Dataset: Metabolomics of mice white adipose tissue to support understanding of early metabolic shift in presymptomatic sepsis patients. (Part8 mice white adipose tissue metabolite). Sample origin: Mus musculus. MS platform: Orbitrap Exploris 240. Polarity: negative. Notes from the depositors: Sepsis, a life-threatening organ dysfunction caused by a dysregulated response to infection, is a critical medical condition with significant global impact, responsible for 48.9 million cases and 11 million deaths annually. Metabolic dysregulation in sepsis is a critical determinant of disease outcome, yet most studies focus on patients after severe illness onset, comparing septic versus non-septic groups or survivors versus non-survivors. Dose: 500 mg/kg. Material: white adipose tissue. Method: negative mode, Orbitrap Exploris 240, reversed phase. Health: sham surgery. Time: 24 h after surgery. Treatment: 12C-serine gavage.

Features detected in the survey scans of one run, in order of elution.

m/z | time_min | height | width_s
344.864 | 8.58 | 3.4e4 | 4
406.862 | 8.58 | 3.3e4 | 20
187.097 | 8.58 | 3.2e4 | 16
816.709 | 8.58 | 2.7e4 | 5
102.934 | 8.59 | 6.9e4 | 11
616.769 | 8.59 | 4.6e4 | 9
738.767 | 8.59 | 4.5e4 | 43
654.805 | 8.59 | 4.0e4 | 38
130.984 | 8.59 | 3.7e4 | 16
348.839 | 8.59 | 3.4e4 | 78
216.870 | 8.59 | 3.1e4 | 26
203.074 | 8.59 | 2.8e4 | 3
180.919 | 8.59 | 2.7e4 | 9
174.908 | 8.60 | 9.0e4 | 56
191.860 | 8.60 | 6.0e4 | 53
283.856 | 8.60 | 4.8e4 | 26
579.059 | 8.60 | 3.5e4 | 5
214.926 | 8.60 | 3.3e4 | 16
147.942 | 8.60 | 3.3e4 | 17
275.880 | 8.60 | 3.1e4 | 13
75.009 | 8.60 | 2.6e4 | 5
150.876 | 8.61 | 1.3e5 | 63
163.847 | 8.61 | 1.1e5 | 65
293.885 | 8.61 | 1.0e5 | 56
281.902 | 8.61 | 7.9e4 | 30
207.968 | 8.61 | 6.7e4 | 16
121.905 | 8.61 | 6.4e4 | 7
233.155 | 8.61 | 6.2e4 | 4
237.931 | 8.61 | 4.9e4 | 57
241.914 | 8.61 | 3.9e4 | 9
187.873 | 8.61 | 3.6e4 | 16
515.823 | 8.61 | 3.6e4 | 10
496.790 | 8.61 | 3.3e4 | 22
186.853 | 8.61 | 3.0e4 | 7
179.903 | 8.61 | 2.8e4 | 14
157.863 | 8.61 | 2.8e4 | 27
525.772 | 8.61 | 2.8e4 | 5
147.935 | 8.61 | 2.7e4 | 5
420.841 | 8.62 | 1.3e5 | 61
219.951 | 8.62 | 1.0e5 | 13
131.951 | 8.62 | 7.9e4 | 64
656.715 | 8.62 | 7.9e4 | 13
242.887 | 8.62 | 7.6e4 | 60
146.931 | 8.62 | 7.3e4 | 62
724.702 | 8.62 | 6.3e4 | 20
302.912 | 8.62 | 6.1e4 | 24
190.888 | 8.62 | 5.8e4 | 52
161.894 | 8.62 | 5.3e4 | 36
209.919 | 8.62 | 5.3e4 | 18
188.888 | 8.62 | 5.1e4 | 38
175.962 | 8.62 | 5.0e4 | 54
218.952 | 8.62 | 4.0e4 | 10
251.938 | 8.62 | 3.6e4 | 20
407.879 | 8.62 | 3.5e4 | 6
557.871 | 8.62 | 3.3e4 | 6
204.974 | 8.62 | 3.2e4 | 10
338.873 | 8.62 | 3.2e4 | 34
468.816 | 8.62 | 3.1e4 | 11
146.884 | 8.62 | 3.1e4 | 5
535.807 | 8.62 | 2.7e4 | 9
251.915 | 8.62 | 2.7e4 | 11
488.779 | 8.62 | 2.6e4 | 4
173.909 | 8.63 | 8.1e4 | 65
511.828 | 8.63 | 6.1e4 | 20
106.944 | 8.63 | 5.1e4 | 43
270.971 | 8.63 | 4.3e4 | 42
330.826 | 8.63 | 4.3e4 | 9
860.677 | 8.63 | 4.1e4 | 20
182.902 | 8.63 | 3.7e4 | 8
271.874 | 8.63 | 3.5e4 | 14
162.934 | 8.63 | 2.9e4 | 11
304.908 | 8.65 | 1.3e5 | 66
337.861 | 8.65 | 1.2e5 | 82
223.901 | 8.65 | 9.5e4 | 10
371.901 | 8.65 | 8.6e4 | 84
190.934 | 8.65 | 7.1e4 | 38
271.192 | 8.65 | 4.5e4 | 3
314.848 | 8.65 | 3.7e4 | 7
134.988 | 8.65 | 3.4e4 | 10
617.767 | 8.65 | 3.2e4 | 9
240.855 | 8.65 | 2.7e4 | 8
352.853 | 8.66 | 1.2e5 | 72
312.851 | 8.66 | 9.8e4 | 60
275.906 | 8.66 | 8.0e4 | 74
324.908 | 8.66 | 4.4e4 | 17
778.710 | 8.66 | 3.4e4 | 7
602.765 | 8.66 | 3.0e4 | 14
174.865 | 8.66 | 3.0e4 | 7
403.850 | 8.66 | 2.8e4 | 9
170.910 | 8.67 | 8.3e4 | 62
476.830 | 8.67 | 5.8e4 | 51
269.877 | 8.67 | 5.6e4 | 41
497.850 | 8.67 | 4.5e4 | 60
327.906 | 8.67 | 4.2e4 | 37
624.755 | 8.67 | 3.4e4 | 7
451.808 | 8.67 | 2.6e4 | 7
524.849 | 8.68 | 1.0e5 | 70
324.881 | 8.68 | 5.9e4 | 64
526.851 | 8.68 | 5.3e4 | 60
295.882 | 8.68 | 3.9e4 | 50
